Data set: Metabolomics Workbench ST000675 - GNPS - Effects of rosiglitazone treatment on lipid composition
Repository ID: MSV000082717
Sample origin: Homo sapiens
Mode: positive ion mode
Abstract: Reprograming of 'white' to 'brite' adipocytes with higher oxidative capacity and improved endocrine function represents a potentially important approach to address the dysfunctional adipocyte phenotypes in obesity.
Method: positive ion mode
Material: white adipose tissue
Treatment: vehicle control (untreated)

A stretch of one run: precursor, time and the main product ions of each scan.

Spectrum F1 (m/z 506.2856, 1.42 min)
59.0630 (6.1) 105.0692 (14.1) 105.0805 (4.1) 119.0454 (7.2) 121.0663 (4.4) 129.0560 (4.0) 249.1132 (22.0) 293.0961 (9.0) 365.2414 (3.4) 365.2707 (73.3)
369.1579 (5.1) 369.1714 (9.3) 489.2241 (100.0)

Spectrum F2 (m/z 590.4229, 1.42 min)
419.1771 (8.5) 426.2050 (8.6) 441.3084 (19.6) 499.2610 (13.9) 508.1524 (4.7) 545.2031 (19.4) 573.3930 (14.9) 573.4117 (34.7) 590.4182 (100.0)

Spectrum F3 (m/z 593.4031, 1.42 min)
119.0829 (13.1) 120.0863 (8.7) 155.0749 (8.2) 177.1081 (8.7) 195.1177 (10.7) 265.2505 (10.7) 309.2780 (56.7) 414.2087 (6.7) 419.2277 (6.7) 492.3377 (7.3)
533.3385 (17.6) 548.2639 (27.9) 548.2772 (12.4) 567.3655 (27.3) 575.8707 (11.8) 575.8944 (56.7) 584.9015 (7.9) 593.4076 (100.0)

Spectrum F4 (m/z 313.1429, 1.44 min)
91.0566 (85.4) 149.0250 (100.0) 205.0828 (11.8) 313.1435 (14.5)

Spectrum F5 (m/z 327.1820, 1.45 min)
77.0384 (12.2) 98.9836 (100.0) 146.9151 (11.2) 151.0563 (22.7) 152.0619 (47.5) 174.9901 (79.7) 215.0217 (58.0) 228.0970 (14.0) 250.9935 (26.8) 251.0070 (31.0)
251.0206 (9.8) 267.1685 (62.9) 327.1813 (16.7)

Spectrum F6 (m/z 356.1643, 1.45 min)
133.0608 (5.4) 142.0808 (1.6) 145.0971 (4.8) 180.0564 (6.3) 189.1296 (22.7) 255.0698 (3.2) 256.0941 (3.2) 269.0898 (7.7) 270.0992 (17.5) 296.1077 (14.3)
297.1192 (9.2) 325.1470 (31.2) 339.1973 (4.9) 356.1602 (100.0)

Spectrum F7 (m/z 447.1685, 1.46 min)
83.0513 (5.5) 147.1205 (1.6) 223.0557 (10.0) 259.0228 (2.2) 267.1644 (17.6) 327.1954 (2.4) 447.1639 (100.0)

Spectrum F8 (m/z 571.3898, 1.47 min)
89.0656 (4.7) 133.0855 (13.5) 177.1143 (4.4) 309.2743 (23.5) 545.3696 (23.4) 553.8733 (15.7) 562.8796 (19.8) 571.3830 (100.0)

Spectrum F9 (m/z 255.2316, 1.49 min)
55.0603 (60.8) 59.0690 (8.4) 109.0966 (79.9) 112.0387 (11.6) 128.9518 (49.6) 149.0602 (53.4) 153.0655 (27.0) 155.0828 (40.8) 163.1444 (27.9) 171.0787 (100.0)
171.1414 (57.2) 177.1629 (58.2) 185.0880 (14.9) 195.1778 (45.8) 219.2178 (16.2) 237.2193 (67.3)

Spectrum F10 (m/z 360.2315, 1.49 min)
105.0326 (9.2) 105.0393 (5.4) 115.0548 (2.3) 163.0759 (43.8) 231.2114 (4.8) 315.1782 (1.9) 343.1157 (5.8) 343.1551 (11.7) 360.2331 (100.0)

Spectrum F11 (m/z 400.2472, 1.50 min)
69.0719 (8.5) 88.1136 (86.0) 119.0811 (100.0) 249.1555 (16.1) 339.9648 (18.8) 383.2154 (39.9)

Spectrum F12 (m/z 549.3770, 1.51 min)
89.0591 (3.6) 119.0862 (8.7) 133.0687 (13.7) 309.2769 (58.6) 523.3449 (64.8) 531.8640 (72.6) 549.3810 (100.0)

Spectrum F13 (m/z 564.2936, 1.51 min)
119.0836 (4.7) 133.0647 (13.1) 547.2621 (100.0) 547.2898 (10.0) 564.2899 (27.1)

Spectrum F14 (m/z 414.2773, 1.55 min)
59.0625 (9.9) 71.0891 (16.7) 83.0884 (15.1) 88.1140 (75.0) 91.0566 (21.9) 100.1148 (75.1) 102.1265 (14.4) 119.0865 (29.1) 121.0593 (10.1) 133.0796 (7.9)
165.0891 (14.7) 263.1268 (32.0) 271.1568 (48.4) 294.1840 (7.9) 354.1220 (10.4) 397.2025 (50.3) 397.2958 (89.7) 414.2719 (100.0)

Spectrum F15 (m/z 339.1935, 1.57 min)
98.9754 (9.1) 133.0649 (49.3) 158.9962 (10.1) 174.9436 (6.8) 189.1275 (100.0) 219.0214 (5.0) 255.1409 (3.4) 256.9648 (9.9) 278.9251 (8.0) 279.0305 (3.6)
339.1907 (12.1)

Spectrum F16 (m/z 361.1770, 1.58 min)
105.0343 (4.3) 212.9404 (3.1) 217.0795 (9.2) 240.9943 (9.7) 257.0019 (16.8) 361.1772 (100.0)

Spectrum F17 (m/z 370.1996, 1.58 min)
88.1136 (7.8) 141.0674 (14.1) 141.0776 (4.2) 142.0748 (40.0) 157.1002 (100.0) 165.0867 (3.1) 185.1278 (6.5) 203.1077 (18.9) 203.1413 (10.2) 227.1257 (37.1)
325.2862 (17.2) 353.2129 (6.7) 353.2726 (22.4) 370.1962 (24.1)

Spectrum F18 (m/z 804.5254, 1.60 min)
309.2650 (6.1) 309.2794 (20.2) 796.0104 (37.7) 804.5328 (100.0)

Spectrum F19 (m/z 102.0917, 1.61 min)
58.0683 (10.8) 60.0481 (100.0) 60.0846 (19.0) 74.1000 (8.3) 102.0938 (78.2)

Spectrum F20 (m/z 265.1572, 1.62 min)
115.0557 (17.6) 131.0882 (87.7) 133.0691 (37.9) 145.0096 (46.1) 159.0793 (100.0) 204.9410 (31.3)

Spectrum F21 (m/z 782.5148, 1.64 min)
131.0715 (2.4) 133.0852 (6.7) 309.2762 (25.8) 327.2081 (1.9) 503.3311 (2.4) 774.0071 (49.8) 782.5100 (100.0)

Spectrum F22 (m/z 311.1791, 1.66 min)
91.0543 (2.1) 105.0674 (20.6) 105.0772 (10.3) 155.0818 (5.4) 191.0169 (11.9) 205.0972 (46.8) 233.1252 (11.0) 294.1955 (3.7) 294.2057 (11.1) 311.1787 (100.0)

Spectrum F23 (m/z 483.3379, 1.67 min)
59.0660 (6.1) 69.0440 (6.6) 119.0907 (11.5) 230.9398 (8.0) 255.0940 (12.6) 309.2731 (8.1) 342.2885 (68.1) 363.1777 (48.9) 423.1285 (100.0) 457.2990 (22.5)
483.3329 (11.6)

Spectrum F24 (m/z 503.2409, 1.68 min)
59.0662 (8.6) 83.0532 (5.1) 105.0692 (45.0) 119.0530 (15.2) 119.0860 (33.4) 397.0009 (16.7) 397.0458 (5.6) 399.1494 (44.5) 441.0683 (17.6) 459.0037 (23.9)
503.2406 (100.0)

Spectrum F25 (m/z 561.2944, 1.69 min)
59.0634 (15.0) 397.1387 (4.8) 439.0905 (1.2) 439.1562 (4.7) 457.1308 (2.4) 499.0097 (2.5) 561.2889 (100.0)

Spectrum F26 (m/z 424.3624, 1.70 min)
89.0616 (10.2) 133.0853 (20.1) 151.0988 (4.9) 177.1094 (4.8) 239.1480 (100.0) 407.3356 (71.2) 424.3597 (98.9)

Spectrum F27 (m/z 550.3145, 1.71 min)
107.0847 (6.3) 119.0857 (44.1) 129.0495 (3.4) 133.0628 (28.3) 175.0575 (4.0) 184.0722 (51.3) 237.1636 (36.6) 279.1273 (12.6) 309.1274 (19.9) 413.1880 (15.4)
533.1998 (10.5) 533.2802 (100.0)

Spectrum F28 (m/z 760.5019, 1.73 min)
243.1259 (9.4) 309.2755 (100.0) 743.4796 (19.2) 751.9931 (91.2)

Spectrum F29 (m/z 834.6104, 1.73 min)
87.0456 (4.9) 635.3927 (4.4) 834.6147 (100.0)

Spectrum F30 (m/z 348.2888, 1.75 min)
69.0363 (15.5) 98.9885 (31.8) 113.0596 (39.6) 176.9808 (12.4) 176.9933 (34.1) 235.1340 (7.1) 235.1567 (14.3) 252.9927 (29.6) 330.9883 (17.0) 331.0043 (29.7)
348.2939 (100.0)

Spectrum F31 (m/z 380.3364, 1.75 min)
89.0612 (18.6) 133.0868 (21.0) 151.0975 (4.6) 177.1072 (9.6) 195.1233 (100.0) 363.3070 (89.7) 380.3356 (58.9)

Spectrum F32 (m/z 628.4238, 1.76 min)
309.2736 (48.8) 371.0952 (13.5) 587.3374 (4.2) 611.3906 (17.3) 619.8975 (28.3) 619.9319 (63.2) 628.4264 (100.0)

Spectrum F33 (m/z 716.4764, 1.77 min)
133.0861 (3.1) 177.1088 (4.5) 309.2773 (27.9) 699.4290 (14.6) 699.4813 (2.7) 707.9600 (39.5) 708.4799 (11.3) 716.4753 (100.0)

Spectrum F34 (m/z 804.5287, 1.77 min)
177.1142 (1.0) 239.1483 (1.8) 309.2791 (23.2) 388.2632 (1.5) 463.2471 (1.6) 476.3075 (0.8) 787.4905 (4.3) 795.9832 (3.2) 796.0134 (14.7) 796.0341 (4.3)
804.5250 (100.0)

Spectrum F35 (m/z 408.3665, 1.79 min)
149.0217 (2.5) 209.0248 (24.1) 251.0477 (6.6) 363.3100 (63.4) 391.2300 (4.1) 408.3713 (100.0)

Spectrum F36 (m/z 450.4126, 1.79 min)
88.1113 (5.1) 245.0030 (6.4) 433.1513 (100.0)

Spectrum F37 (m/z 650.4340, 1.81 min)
133.0886 (3.1) 221.1397 (5.4) 309.2780 (36.5) 633.4175 (16.0) 641.9217 (55.2) 650.4371 (100.0)

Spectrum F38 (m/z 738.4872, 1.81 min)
146.9845 (2.1) 177.1125 (2.8) 199.0930 (2.4) 309.2806 (23.3) 327.1919 (3.1) 721.4595 (9.5) 729.9671 (19.2) 729.9974 (3.8) 738.4880 (100.0)

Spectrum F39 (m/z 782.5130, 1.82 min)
89.0598 (1.0) 133.0853 (2.4) 239.1515 (2.4) 309.2780 (26.0) 331.1649 (1.2) 459.2862 (1.9) 639.4437 (1.1) 697.4127 (1.2) 738.3727 (1.8) 738.4091 (2.0)
765.4785 (3.1) 765.5025 (8.6) 774.0041 (34.3) 782.5161 (100.0)

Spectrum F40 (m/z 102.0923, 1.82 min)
58.0687 (12.0) 60.0485 (100.0) 60.0834 (15.6) 74.1015 (9.2) 102.0936 (93.2)

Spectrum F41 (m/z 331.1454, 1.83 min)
91.0550 (4.6) 92.0598 (4.5) 98.9862 (12.4) 149.0227 (5.2) 176.9884 (8.1) 205.0978 (9.1) 206.0810 (7.1) 219.1164 (9.4) 220.1242 (73.3) 223.1463 (5.3)
225.0708 (3.3) 235.1487 (100.0) 237.1612 (3.8) 252.9963 (8.8) 281.1135 (3.2) 313.1343 (7.3) 313.1423 (8.6) 331.1488 (5.5)

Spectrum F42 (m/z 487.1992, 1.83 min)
219.0536 (12.1) 353.1240 (11.2) 487.1979 (100.0)

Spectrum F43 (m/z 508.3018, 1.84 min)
367.2884 (100.0) 508.2951 (41.4)

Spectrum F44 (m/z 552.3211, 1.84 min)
88.1123 (41.6) 88.1198 (7.4) 235.1516 (20.0) 492.1627 (5.4) 552.3176 (100.0)

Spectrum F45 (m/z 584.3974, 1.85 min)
104.1064 (4.1) 133.0833 (2.3) 177.1099 (7.9) 239.1469 (4.1) 247.2264 (2.1) 309.2763 (37.8) 492.2717 (4.4) 567.3671 (40.2) 575.8813 (60.9) 584.3993 (100.0)

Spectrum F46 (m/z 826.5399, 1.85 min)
133.0858 (5.4) 221.1417 (1.4) 247.2386 (0.5) 309.2772 (14.7) 319.2880 (2.9) 533.3350 (3.0) 663.2021 (0.8) 818.0152 (16.2) 818.0632 (2.8) 818.5234 (0.9)
826.5378 (100.0)

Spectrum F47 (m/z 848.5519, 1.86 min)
309.2802 (36.2) 532.3267 (5.7) 840.0574 (15.0) 848.5555 (100.0)

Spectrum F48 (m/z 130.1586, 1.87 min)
74.1001 (3.4) 88.1142 (12.1) 113.0659 (0.8) 130.1583 (100.0)

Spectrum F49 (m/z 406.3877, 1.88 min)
88.1130 (100.0) 207.0245 (9.2) 222.0828 (9.5) 265.1414 (5.2) 281.0514 (53.4) 322.2206 (5.7) 371.1171 (24.6) 406.3827 (48.2)

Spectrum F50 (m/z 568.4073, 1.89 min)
184.0729 (11.5) 492.3442 (6.4) 510.3542 (100.0) 568.4096 (11.5)

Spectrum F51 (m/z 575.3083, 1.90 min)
532.3384 (21.5) 575.3108 (100.0)

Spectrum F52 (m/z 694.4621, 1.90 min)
133.0815 (5.1) 178.1205 (3.0) 195.1267 (1.5) 262.0822 (5.4) 283.1719 (7.5) 309.2773 (46.7) 514.2608 (16.3) 531.1748 (2.6) 532.3394 (3.8) 579.5222 (33.4)
579.5564 (24.0) 588.2668 (8.1) 588.2967 (30.9) 634.2704 (12.6) 634.2906 (8.4) 685.9348 (14.5) 685.9554 (38.4) 694.4614 (100.0)

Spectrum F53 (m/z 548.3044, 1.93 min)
119.0846 (23.2) 133.0651 (4.4) 274.1292 (3.2) 492.2757 (4.3) 503.2447 (7.2) 531.2747 (100.0) 548.2966 (94.0)

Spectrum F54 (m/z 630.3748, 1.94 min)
100.1147 (7.4) 119.0897 (2.5) 203.0074 (6.5) 262.0828 (5.5) 263.1342 (11.1) 473.2677 (7.5) 527.2070 (21.0) 531.2480 (4.0) 531.2720 (45.1) 532.3351 (10.5)
630.3691 (100.0)

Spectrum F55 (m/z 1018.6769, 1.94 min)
309.2818 (10.6) 551.3987 (3.6) 719.4951 (2.6) 763.5295 (4.8) 851.5633 (5.9) 1001.6619 (82.5) 1018.6839 (100.0)

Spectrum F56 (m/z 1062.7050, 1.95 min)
309.2798 (10.3) 763.5054 (3.1) 807.5521 (2.6) 851.5875 (5.9) 1045.6885 (79.9) 1045.7479 (2.9) 1062.7106 (100.0)

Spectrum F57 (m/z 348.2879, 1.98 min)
88.1118 (5.6) 98.9854 (80.8) 113.0582 (21.1) 174.9922 (33.6) 176.9903 (31.5) 209.1257 (4.9) 228.9671 (5.1) 243.9535 (5.3) 252.9959 (51.1) 254.9939 (14.9)
303.2379 (5.9) 306.1401 (7.4) 307.1967 (4.4) 313.2698 (4.5) 331.0023 (100.0) 331.1878 (12.3) 331.2795 (4.6) 348.2924 (63.1)

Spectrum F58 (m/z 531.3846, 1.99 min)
119.0856 (40.3) 133.0632 (5.4) 261.1198 (2.0) 263.1217 (3.4) 307.1167 (2.8) 397.2102 (6.5) 409.0077 (1.2) 411.1794 (5.3) 433.2492 (1.5) 471.0876 (2.9)
531.3845 (100.0)

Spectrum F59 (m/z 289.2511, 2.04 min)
135.1205 (3.3) 140.1407 (6.8) 149.1340 (16.4) 191.1765 (100.0) 289.2536 (28.4)

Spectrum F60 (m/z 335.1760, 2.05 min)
144.9247 (12.2) 215.1418 (29.7) 215.1559 (7.4) 243.1747 (7.9) 256.9639 (32.4) 271.2010 (100.0) 279.1041 (8.5) 279.1202 (63.4) 281.1284 (42.4) 290.1772 (25.9)

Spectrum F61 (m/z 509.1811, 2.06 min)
159.0790 (3.4) 223.0485 (11.5) 271.2051 (6.0) 279.1127 (6.8) 435.1554 (5.7) 436.1459 (9.5) 453.1207 (30.9) 492.2311 (24.2) 509.1853 (100.0)

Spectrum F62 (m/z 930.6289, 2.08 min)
309.2780 (20.8) 913.6002 (99.6) 930.6265 (100.0)

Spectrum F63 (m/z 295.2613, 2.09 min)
105.0700 (25.1) 133.0682 (56.4) 145.1052 (39.3) 149.1298 (39.8) 161.0973 (10.3) 194.0895 (34.1) 204.1035 (46.6) 231.2173 (62.0) 235.0457 (12.5) 235.0976 (37.5)
235.1690 (100.0) 245.2272 (25.5) 263.2419 (19.8) 295.2616 (28.0)

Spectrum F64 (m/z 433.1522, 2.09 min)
147.1145 (3.4) 151.0161 (1.8) 159.0749 (2.2) 181.0287 (2.4) 205.0365 (2.9) 215.1419 (7.8) 223.0478 (6.7) 226.9897 (1.8) 241.0623 (2.3) 243.1728 (6.2)
245.0001 (2.1) 271.1984 (6.5) 279.1146 (7.2) 297.1222 (2.0) 321.0278 (16.1) 335.1786 (17.9) 377.0878 (24.7) 433.1529 (100.0)

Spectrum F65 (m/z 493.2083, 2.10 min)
159.0838 (15.9) 193.0415 (7.5) 215.1448 (5.3) 223.0503 (18.7) 223.0611 (5.4) 279.1161 (36.4) 321.0289 (59.8) 335.1721 (41.7) 335.1947 (21.5) 377.0965 (66.6)
433.1530 (100.0)

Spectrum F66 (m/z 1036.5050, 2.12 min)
263.1306 (3.6) 397.2013 (8.7) 531.2725 (100.0) 548.2923 (33.3) 548.3142 (9.4) 1036.5059 (39.2)

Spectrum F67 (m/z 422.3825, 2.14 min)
131.0935 (20.1) 135.0793 (6.8) 149.0234 (100.0) 195.1121 (32.7) 268.9609 (28.8) 321.1839 (41.9) 327.0317 (10.6) 357.0903 (11.1) 405.2577 (82.4)

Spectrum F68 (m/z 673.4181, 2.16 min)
89.0585 (4.8) 133.0856 (11.8) 143.1554 (100.0) 221.1381 (17.1) 296.1970 (13.2) 459.2732 (35.7) 459.2955 (16.5) 460.2625 (11.0) 460.2927 (22.0) 552.4477 (9.0)
553.2729 (12.0) 553.4423 (66.3)

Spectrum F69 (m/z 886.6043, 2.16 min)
309.2794 (16.1) 355.2697 (5.5) 826.4493 (3.4) 826.5061 (8.4) 869.5710 (90.4) 886.6011 (100.0)

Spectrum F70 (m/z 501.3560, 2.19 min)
185.0153 (2.4) 380.1561 (1.1) 441.0463 (2.4) 484.1914 (3.8) 501.3500 (100.0)

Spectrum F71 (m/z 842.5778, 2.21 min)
309.2744 (28.2) 763.4958 (3.4) 782.3536 (3.4) 807.5462 (7.3) 825.5493 (100.0) 842.5797 (94.5)

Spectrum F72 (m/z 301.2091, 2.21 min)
180.9762 (17.2) 241.0294 (5.7) 301.2098 (100.0)

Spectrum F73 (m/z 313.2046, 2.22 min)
91.0543 (55.4) 149.0237 (100.0) 205.0831 (33.3) 205.0913 (10.9) 295.1919 (45.8)

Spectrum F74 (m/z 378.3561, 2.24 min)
84.0896 (19.4) 91.0513 (5.8) 212.1102 (8.8) 256.9602 (14.5) 257.9728 (26.7) 277.1061 (10.1) 279.0955 (58.5) 295.1781 (46.7) 378.3600 (100.0)
